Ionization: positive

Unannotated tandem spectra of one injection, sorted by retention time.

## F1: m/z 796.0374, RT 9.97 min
Major: m/z 796.0392
Minor: m/z 793.0558, 309.2783, 793.0069, 793.5527, 707.1606, 794.0523, 792.5280, 107.0823, 283.2639, 121.1053, 730.0036, 785.1021, 704.4783, 668.1776, 215.1434, 716.9924, 765.0022

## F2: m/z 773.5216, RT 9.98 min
Major: m/z 773.5172
Moderate: m/z 309.2793, 771.5435, 771.0376, 770.0289, 769.5323
Minor: m/z 770.5226, 769.4830, 729.2739, 176.7925, 751.0045, 737.5032, 283.2606, 724.8719, 749.4621, 186.1240, 661.5204, 590.0853

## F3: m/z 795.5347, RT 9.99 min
Major: m/z 795.5364
Minor: m/z 309.2810, 760.5167, 792.5383, 793.5648, 283.2614, 791.5345, 793.0558, 792.0571, 612.4216, 793.8580, 793.4640, 738.5075, 792.0104, 793.1823, 85.0685, 706.4793, 776.3248

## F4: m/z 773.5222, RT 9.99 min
Major: m/z 773.5219
Moderate: m/z 771.0394
Minor: m/z 771.5351, 309.2784, 771.7429, 770.0294, 215.1439, 715.0983, 741.6337, 322.2072, 642.4696, 253.8563, 380.2472, 135.1201, 650.9135, 769.5156, 185.1311, 131.0658

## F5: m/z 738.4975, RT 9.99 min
Major: m/z 738.4929
Minor: m/z 735.5002, 701.4804, 736.9919, 735.0137, 614.9615, 735.3862, 309.2982, 570.3315, 736.4794, 506.2026, 239.1565, 689.5663, 734.5120, 152.0749, 736.5557, 734.8057, 736.3090

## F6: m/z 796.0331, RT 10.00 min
Major: m/z 796.0370
Minor: m/z 760.5049, 792.5266, 793.5357, 794.5217, 794.1920, 309.2776, 228.8203, 716.5151, 792.0563, 479.1676, 793.1506, 721.2782, 782.5182, 729.4711, 280.8576, 134.0739, 751.5038

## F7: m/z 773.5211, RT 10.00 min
Major: m/z 773.5212
Moderate: m/z 309.2776
Minor: m/z 770.0145, 771.5498, 771.0485, 716.4816, 397.2636, 739.0208, 741.0840, 390.9270, 706.1439, 769.5255, 305.8615, 706.4780, 739.5139, 454.9901, 700.9310, 738.4959

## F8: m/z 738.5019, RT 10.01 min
Major: m/z 738.5009
Moderate: m/z 283.2657, 736.5165, 309.2807, 736.0225
Minor: m/z 373.1854, 570.3209, 733.3239, 186.1226, 735.4801, 477.0889, 367.2227, 736.9880, 310.2914, 360.2457, 529.6677, 358.2010, 611.3996

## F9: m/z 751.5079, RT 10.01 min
Major: m/z 751.5113
Minor: m/z 749.5102, 309.2781, 749.0300, 748.0055, 748.4912, 749.8359, 283.2659, 554.8732, 748.8414, 438.2966, 716.5202, 717.0000, 747.5007, 310.3044, 696.4746, 309.1921, 310.2680

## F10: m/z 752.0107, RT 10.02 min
Major: m/z 752.0061
Moderate: m/z 749.8361, 749.5015, 750.5093
Minor: m/z 749.0179, 283.2625, 310.2809, 748.5129, 89.0574, 309.2785, 429.2592, 696.8086, 730.1603, 750.0626, 748.2598, 716.9958, 749.1586, 496.3303

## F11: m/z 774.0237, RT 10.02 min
Major: m/z 774.0217
Minor: m/z 771.5541, 770.0317, 770.5005, 771.0355, 283.2647, 454.9745, 772.0453, 309.2750, 371.2510, 771.5031, 555.8597, 770.3117, 683.4324, 771.8336, 687.4547, 699.4828, 213.1157

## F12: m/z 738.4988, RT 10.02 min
Major: m/z 738.4995
Moderate: m/z 736.5140, 309.2785
Minor: m/z 724.2570, 310.2845, 384.1454, 705.6767, 736.5704, 706.8687, 380.2508, 548.2921, 704.8698, 707.9803, 708.2811, 736.8699, 209.0256, 509.8316, 286.8560

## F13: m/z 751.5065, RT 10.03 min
Major: m/z 751.5062
Minor: m/z 749.8345, 749.5061, 685.4448, 749.0322, 309.2750, 87.0529, 283.2675, 551.3317, 748.5403, 748.0095, 718.5010, 696.1491, 99.0832, 726.3670, 333.2207, 299.1843, 426.7324

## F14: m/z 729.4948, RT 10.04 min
Major: m/z 685.4345, 686.4402
Moderate: m/z 729.4918, 687.4421
Minor: m/z 725.8326, 725.4968, 726.1691

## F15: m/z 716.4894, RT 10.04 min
Major: m/z 716.4885
Moderate: m/z 714.9859
Minor: m/z 714.5082, 714.0090, 714.4669, 283.2628, 117.0896, 185.1174, 309.2809, 81.0325, 439.2048, 115.0755, 613.7705, 582.3871, 315.2068, 380.2451, 495.2546, 712.9598

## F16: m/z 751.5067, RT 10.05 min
Major: m/z 751.5064
Moderate: m/z 749.5143
Minor: m/z 309.2762, 748.0074, 685.4337, 729.2852, 716.4814, 87.0524, 607.3975, 749.0352, 686.4454, 748.5009, 488.3250, 706.1939, 663.4721, 739.3151, 144.0790, 196.9896

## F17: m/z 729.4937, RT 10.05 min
Major: m/z 685.4355, 686.4395
Moderate: m/z 729.4939, 687.4437
Minor: m/z 309.2790, 725.4904, 725.8311

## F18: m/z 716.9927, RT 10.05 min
Major: m/z 716.9852
Moderate: m/z 715.4754, 327.0746, 309.2739, 439.1985, 715.1310, 551.3243, 663.4619, 312.1907
Minor: m/z 340.2405, 583.3994, 278.9406, 714.4771, 243.1696, 233.1766, 263.1311, 306.8751, 101.0966

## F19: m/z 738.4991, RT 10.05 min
Major: m/z 738.5007
Moderate: m/z 309.2810, 707.4899
Minor: m/z 735.5101, 736.0190, 736.7770, 736.5082, 310.2833, 720.0089, 248.1608, 735.8208, 592.3985, 676.4945, 736.8292, 736.7249, 341.1952, 723.9552, 181.0867

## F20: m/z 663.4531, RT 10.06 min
Major: m/z 663.4587
Moderate: m/z 495.2673, 551.3250, 607.3878, 439.2017, 383.1418, 327.0774, 496.2699, 552.3276, 608.3962
Minor: m/z 660.4670, 440.2095, 661.4892, 328.0830, 661.3978, 661.4475, 608.4629, 441.2069

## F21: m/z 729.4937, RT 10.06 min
Major: m/z 685.4354, 686.4382
Moderate: m/z 729.4918
Minor: m/z 687.4408, 726.1711, 725.8329

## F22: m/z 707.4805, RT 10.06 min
Major: m/z 707.4855
Moderate: m/z 705.4758, 663.4538, 705.8040, 703.9792
Minor: m/z 389.2466, 495.2926, 704.4889, 447.2978, 661.4556, 698.4932, 704.1912, 551.3246, 676.7125, 331.2209, 439.2014, 704.5716, 309.2614

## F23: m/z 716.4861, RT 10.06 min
Major: m/z 716.4885
Minor: m/z 714.4473, 283.2647, 379.2364, 387.2454, 414.7647, 322.2125, 714.5151, 272.2010, 309.2838, 378.6611, 394.2650, 337.1029, 713.5934, 268.9467, 611.9081, 400.7749, 95.0845

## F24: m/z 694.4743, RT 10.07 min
Major: m/z 694.4756
Moderate: m/z 215.1441, 87.0429, 244.1656, 267.1775, 175.1335, 273.1845, 447.2981, 438.2848, 117.0950, 389.2548, 692.4811, 248.1638, 692.9711, 233.1707, 692.5441
Minor: m/z 612.9175, 227.8111

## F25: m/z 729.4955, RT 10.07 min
Major: m/z 685.4370, 686.4407
Moderate: m/z 729.4943, 687.4427
Minor: m/z 725.8256, 726.1665, 726.4998, 725.4983, 727.0150

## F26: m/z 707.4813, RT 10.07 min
Major: m/z 707.4857
Moderate: m/z 705.5016, 704.9819
Minor: m/z 663.4515, 310.2831, 309.2889, 705.8137, 672.4715, 351.2182, 699.4540, 505.3320, 679.4650, 703.9780, 322.7021, 486.0061, 495.2695, 247.8297, 371.1640

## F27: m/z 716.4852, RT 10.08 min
Major: m/z 716.4883
Moderate: m/z 309.2806
Minor: m/z 383.1461, 714.4912, 714.0035, 713.5077, 495.2631, 685.4599, 197.1099, 714.2514, 305.1875, 186.1224, 343.8864, 353.8857, 334.8780, 706.4900, 286.8626, 315.2111

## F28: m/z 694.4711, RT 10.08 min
Major: m/z 694.4739
Moderate: m/z 409.2688
Minor: m/z 389.2515, 251.0401, 662.8544, 225.1090, 692.0098, 438.2859, 447.3031, 519.3320, 97.0644, 429.2858, 685.9541, 691.4940, 157.0914, 363.2354, 400.0536, 466.8087

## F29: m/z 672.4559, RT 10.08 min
Major: m/z 672.4606
Minor: m/z 668.4453, 651.5881, 670.4939, 547.9933, 590.5066, 670.4634, 670.3484, 386.1172, 587.3144, 191.0740, 670.6133, 668.9680, 117.9555, 324.9135, 471.2540, 669.0124, 211.0935

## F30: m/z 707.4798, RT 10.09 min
Major: m/z 707.4835
Minor: m/z 705.4927, 663.4493, 704.9887, 703.9861, 704.5043, 309.2831, 705.8749, 439.1970, 108.0839, 705.1512, 704.8209, 272.1767, 705.8185, 186.1232, 561.3552, 217.1078, 705.2210

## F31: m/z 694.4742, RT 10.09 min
Major: m/z 694.4735
Moderate: m/z 691.4980
Minor: m/z 309.2778, 215.1443, 692.9646, 583.3572, 614.0615, 99.0824, 380.2440, 392.9177, 577.1718, 670.4554, 484.8173, 505.3566, 233.1771, 651.0314, 692.9291, 690.8489

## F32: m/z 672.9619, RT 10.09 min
Major: m/z 672.9667
Moderate: m/z 309.2823, 669.9352
Minor: m/z 671.3782, 268.9356, 341.2167, 283.2625, 670.4261, 670.9699, 244.1573, 507.0283, 671.3260, 146.0966, 296.1359, 670.3337, 671.4615, 423.7876, 533.2523

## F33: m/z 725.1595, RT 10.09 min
Major: m/z 685.4371
Moderate: m/z 686.4397, 725.1554, 663.4561
Minor: m/z 495.2643, 664.4607, 687.4406, 607.3879

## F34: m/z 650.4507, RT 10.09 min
Major: m/z 650.4517
Moderate: m/z 647.4432, 644.7742, 309.2769, 281.1488, 605.9998, 648.3083, 648.9355
Minor: m/z 99.0782, 294.9287, 648.0874, 648.7721, 264.2660, 285.0303, 392.3554, 395.1638, 429.2120, 456.1261

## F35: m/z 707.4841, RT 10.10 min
Major: m/z 707.4819
Minor: m/z 705.4810, 309.2767, 705.8198, 704.4935, 703.9744, 389.2552, 705.1674, 607.3974, 663.4597, 197.1084, 704.9999, 344.9003, 440.2087, 438.7939, 155.0695, 302.2118, 705.7709

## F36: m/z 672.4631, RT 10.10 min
Major: m/z 672.4572
Moderate: m/z 309.2773, 669.4711
Minor: m/z 670.4325, 471.1764, 670.9416, 554.8621, 567.3073, 604.9984, 159.1048, 236.9951, 291.1536, 417.2231, 323.1448, 641.9196, 259.0913, 441.8205, 670.5438

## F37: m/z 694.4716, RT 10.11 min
Major: m/z 694.4756
Moderate: m/z 692.4766, 309.2785
Minor: m/z 574.8925, 691.4564, 692.6630, 691.9792, 273.1852, 247.8317, 119.0859, 691.7839, 445.2965, 381.2134, 525.8547, 499.3422, 564.5959, 604.3708, 99.1174

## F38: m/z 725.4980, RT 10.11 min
Major: m/z 685.4348, 686.4433, 725.4994
Moderate: m/z 687.4374, 663.4540
Minor: m/z 495.2694, 309.2764, 551.3321, 607.3925, 723.9686, 723.4814, 706.1653, 87.0390, 723.1779, 496.2773, 706.4781, 439.2097, 272.6958

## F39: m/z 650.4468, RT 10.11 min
Major: m/z 650.4449
Moderate: m/z 310.2798, 646.0148, 283.2627, 647.4291, 502.0778, 607.0333, 391.1745, 648.4655, 481.2187, 648.5504
Minor: m/z 254.9819, 284.7943, 477.3064, 647.9319, 167.0311, 333.0155, 147.9110

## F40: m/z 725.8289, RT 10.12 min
Major: m/z 685.4381, 725.8331, 686.4354
Moderate: m/z 687.4422
Minor: m/z 309.2805, 724.2485, 724.1739, 663.4590, 723.9998, 664.4541, 723.4804, 722.4893, 551.3270, 695.4710, 495.2576, 707.1473, 131.0712, 496.2812

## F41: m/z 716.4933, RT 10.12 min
Major: m/z 716.4854
Moderate: m/z 713.4713
Minor: m/z 685.9758, 713.8301, 685.4755, 417.2628, 283.1167, 714.4578, 248.0426, 256.2387, 243.1647, 370.7279, 700.8223, 286.1881, 714.0411, 330.2173, 379.2362, 167.1448

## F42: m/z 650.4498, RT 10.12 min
Major: m/z 650.4445
Moderate: m/z 421.2741, 579.8474, 647.4436, 297.1518, 309.2754, 552.3309, 172.1075, 624.4271
Minor: m/z 173.0808, 417.6626, 648.0319, 259.0571, 480.2118, 598.0250, 494.2572, 621.3610, 308.1138

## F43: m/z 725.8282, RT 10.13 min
Major: m/z 725.8299, 685.4385, 686.4371
Moderate: m/z 724.0154, 309.2764, 687.4398, 663.4521, 723.5006
Minor: m/z 723.8552, 551.3237, 723.9633, 495.2635, 243.1581, 310.2779, 724.2539, 695.4744, 137.1065, 706.8298

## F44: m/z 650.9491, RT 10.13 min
Major: m/z 650.9487
Moderate: m/z 329.7226
Minor: m/z 648.9413, 149.0827, 635.4341, 156.9511, 569.4875, 285.0417, 647.3339, 314.2041, 514.3735, 323.0264, 545.3984, 615.3950, 235.1317, 381.1828, 481.0163, 647.4718

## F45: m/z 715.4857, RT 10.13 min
Major: m/z 715.4849
Moderate: m/z 247.8248, 309.2783, 380.2524, 685.4720, 670.9476, 713.9753, 340.8948, 377.2615, 387.2258, 703.9741, 712.5098, 341.2127, 564.3831, 682.0102, 496.8367, 712.1415, 267.1747

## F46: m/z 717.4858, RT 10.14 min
Major: m/z 715.4803, 715.8196
Moderate: m/z 717.4903, 243.1601, 267.1727
Minor: m/z 286.1831, 525.3509, 247.1586, 694.4794, 670.9556, 663.4665, 685.9756, 715.3590, 137.1068, 524.3446, 715.4005, 309.1448, 370.7354

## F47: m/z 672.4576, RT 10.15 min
Major: m/z 672.4574
Moderate: m/z 670.4387, 309.2750, 669.4454, 367.0919, 669.5411, 123.0413, 124.0893
Minor: m/z 133.9589, 669.6088, 670.8128, 99.0768, 117.0850, 669.3605, 563.8691, 617.4418, 669.0333, 326.8714

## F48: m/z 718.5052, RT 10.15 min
Major: m/z 716.4877, 716.9834, 715.4780, 716.1489, 715.8155
Minor: m/z 716.8007, 686.4595, 685.4697, 685.9829, 313.1991, 285.8695, 117.0935, 532.3425, 505.3362, 222.1919, 621.7216, 544.8366, 669.3785

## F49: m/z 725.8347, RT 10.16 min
Major: m/z 725.8290
Moderate: m/z 685.4327, 724.2584, 686.4402, 723.9885, 723.4926
Minor: m/z 309.2811, 723.8332, 694.9661, 694.4814, 718.1585, 371.2435, 724.1498, 663.4542, 213.1102, 447.2969, 710.0115, 292.2045

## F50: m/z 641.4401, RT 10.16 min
Major: m/z 641.4434, 639.4490
Moderate: m/z 217.1087, 345.2005, 542.2643, 639.1199, 134.9781, 165.1725, 201.0137, 87.0435, 339.1588, 353.1237, 630.0139, 639.8815, 251.0840, 134.9992, 243.2123, 309.2713

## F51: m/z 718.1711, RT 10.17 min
Major: m/z 716.4850, 715.4797, 715.8143, 716.1491
Moderate: m/z 685.4684, 714.9749
Minor: m/z 685.9838, 715.9916, 389.2610, 233.1712, 408.2475, 598.7288, 175.1316, 710.9078, 99.0854, 264.8634, 379.2320, 714.8079

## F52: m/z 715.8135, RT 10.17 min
Major: m/z 715.8153, 685.4708, 685.9634
Moderate: m/z 309.2832, 713.9739, 371.2401, 286.1843, 117.0956, 473.9894, 700.8253, 690.1815, 680.4728, 332.2033, 248.2484, 289.8929, 247.1692, 699.4957, 252.8731

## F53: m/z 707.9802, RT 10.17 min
Major: m/z 707.9843, 706.1522
Minor: m/z 705.5117, 309.2779, 117.0893, 108.0848, 705.5632, 704.8347, 705.8082, 175.1337, 197.1166, 310.2701, 291.2051, 575.6076, 706.0145, 652.4934, 704.5035, 331.2275

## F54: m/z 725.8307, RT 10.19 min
Major: m/z 725.8289
Moderate: m/z 685.4356, 723.9962
Minor: m/z 686.4407, 724.2576, 723.4929, 309.2802, 706.2169, 185.1179, 532.6995, 641.4465, 663.4377, 389.2575, 663.9621, 691.1550, 663.6520, 718.8411, 694.4640

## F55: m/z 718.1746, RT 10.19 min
Major: m/z 716.4853, 716.1501, 715.8130, 715.4857
Moderate: m/z 554.3710, 714.5059, 309.2820, 685.4762, 716.6675, 248.8227, 715.9161, 247.1627, 686.4777, 389.2409, 387.2605, 641.4429, 685.9724
Minor: m/z 632.6876

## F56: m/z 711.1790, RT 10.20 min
Major: m/z 707.9853, 707.4822, 708.4827
Moderate: m/z 708.9864
Minor: m/z 709.4773, 117.0919, 707.1517, 175.1349, 253.8378, 559.8760, 359.2126, 706.9418, 157.1234, 510.3237, 707.2390, 349.6973, 215.1448, 707.3695

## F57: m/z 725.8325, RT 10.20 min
Major: m/z 725.8310
Minor: m/z 685.4333, 723.8566, 724.2452, 686.4389, 267.1723, 723.5032, 723.1450, 723.6656, 723.9670, 724.0125, 175.1375, 722.5175, 87.0450, 583.3909, 524.9719, 467.2906, 177.1467

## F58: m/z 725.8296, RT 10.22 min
Major: m/z 725.8282
Moderate: m/z 685.4330
Minor: m/z 724.2520, 723.5068, 723.9908, 722.5099, 302.7038, 723.9177, 724.1577, 686.4514, 389.2555, 247.8278, 215.1437, 325.2204, 722.4690, 255.1567, 718.5468

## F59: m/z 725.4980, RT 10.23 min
Major: m/z 725.4974
Moderate: m/z 685.4333
Minor: m/z 723.4954, 723.8461, 723.9958, 686.4323, 641.9213, 157.1265, 193.7901, 447.2988, 215.1416, 583.3928, 692.4656, 389.2629, 233.1778, 545.3665, 621.4244, 497.3301

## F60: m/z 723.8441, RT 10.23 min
Major: m/z 117.0914, 685.4354, 718.1760, 186.1216, 720.4977, 254.1833, 466.2965, 685.0386, 267.1801, 706.4907, 552.3544, 447.2829, 612.9114, 247.7205, 718.0020, 721.4466, 721.5109, 325.2140

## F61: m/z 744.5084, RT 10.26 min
Major: m/z 744.5024
Moderate: m/z 742.5170, 725.8308, 725.4929, 726.5311, 741.0386, 175.1280, 285.8583, 742.9949, 740.4863, 729.0179, 707.5074, 742.8741
Minor: m/z 486.8363, 708.0244, 350.2318, 342.2159, 685.4689

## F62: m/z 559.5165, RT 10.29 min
Major: m/z 559.5190
Moderate: m/z 282.2786
Minor: m/z 281.2959, 217.1086, 557.3797, 557.2526, 556.3546, 278.8322, 552.0813, 135.9771, 222.9697, 389.0592, 539.9335, 215.0637, 324.3509, 419.1848, 279.0184, 297.1310

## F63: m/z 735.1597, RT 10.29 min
Major: m/z 735.1635
Moderate: m/z 731.4852, 731.9976, 733.0106, 732.6186, 117.0905, 733.5362, 89.0607, 733.4009, 733.6555, 455.3023, 539.3855, 554.3669, 664.4442, 683.4828, 714.5405, 185.1135, 264.1698

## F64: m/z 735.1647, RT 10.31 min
Major: m/z 735.1564
Moderate: m/z 731.1582, 613.4149, 351.2240, 474.3064, 733.5545, 732.2272, 438.8177, 733.5036, 691.9673, 214.1416, 494.8180
Minor: m/z 529.0771, 429.9477, 620.7734, 437.7955, 570.7069, 726.1757

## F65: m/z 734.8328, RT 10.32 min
Major: m/z 734.8240
Moderate: m/z 99.0818, 545.8721, 217.1836, 157.1218, 733.1898, 732.4985, 336.9728, 731.3098, 286.1805, 271.0588, 319.9592, 731.5233, 344.2227, 354.3474, 396.9467, 480.2242, 494.0172

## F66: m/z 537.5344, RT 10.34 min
Major: m/z 282.2782, 537.5381
Moderate: m/z 283.2842, 299.3073, 281.2935
Minor: m/z 217.1134, 163.0893, 95.0739, 263.0697, 299.1215, 374.9688, 132.9861, 254.2445, 179.0672, 205.0570, 330.2095, 535.2700, 302.3190

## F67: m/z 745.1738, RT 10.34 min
Major: m/z 745.1765
Moderate: m/z 725.5043, 742.7460, 266.8423, 725.8224, 743.5341, 742.9922, 693.0602, 726.1697, 531.3578, 733.8279, 115.0809, 740.5184, 684.9813, 742.5184, 370.3497, 726.8326, 741.3700

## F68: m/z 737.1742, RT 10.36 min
Major: m/z 735.1632, 735.4926, 734.8289
Moderate: m/z 438.2951, 117.0922, 351.2375
Minor: m/z 341.2125, 266.8409, 734.7019, 611.9018, 642.4508, 438.7896, 734.4979, 735.6195, 733.8525, 506.3526, 227.8071, 353.8988

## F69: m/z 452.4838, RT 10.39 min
Major: m/z 452.4855
Minor: m/z 450.3816, 450.2787, 344.2998, 407.1031, 432.2552, 349.0362, 308.1959, 359.0349, 115.9642, 394.9913, 407.9957, 450.0713, 450.1999, 219.0564, 449.4031, 256.9029, 408.9823

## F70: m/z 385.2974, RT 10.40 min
Major: m/z 383.2764, 151.0364, 383.3148, 137.0596, 291.1614, 338.3535, 383.1998, 218.9321, 245.0277
Moderate: m/z 146.9705, 345.1866, 231.0944, 301.9960, 346.9967, 383.1231

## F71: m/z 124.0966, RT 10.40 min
Major: m/z 83.0621

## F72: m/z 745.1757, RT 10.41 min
Major: m/z 745.1760
Minor: m/z 725.4882, 743.5164, 743.4753, 725.8378, 301.1962, 487.3521, 742.6030, 742.9907, 117.0919, 707.9856, 252.1416, 554.8800, 411.0112, 711.7954, 677.7463, 362.9850, 525.8469

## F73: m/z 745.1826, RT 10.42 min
Major: m/z 745.1780
Moderate: m/z 743.5089
Minor: m/z 743.1957, 725.4943, 742.4903, 389.2664, 741.9967, 445.2786, 709.0124, 369.2189, 286.8555, 466.3105, 327.2284, 223.8557, 465.3441, 663.4150, 101.0959, 587.8019

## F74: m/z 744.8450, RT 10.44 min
Major: m/z 744.8400
Minor: m/z 743.1768, 742.9933, 741.5089, 742.5089, 325.2161, 742.4761, 563.3682, 250.1588, 726.2253, 742.8564, 247.8260, 286.8688, 317.8821, 741.0120, 266.9338, 459.0172, 505.3249
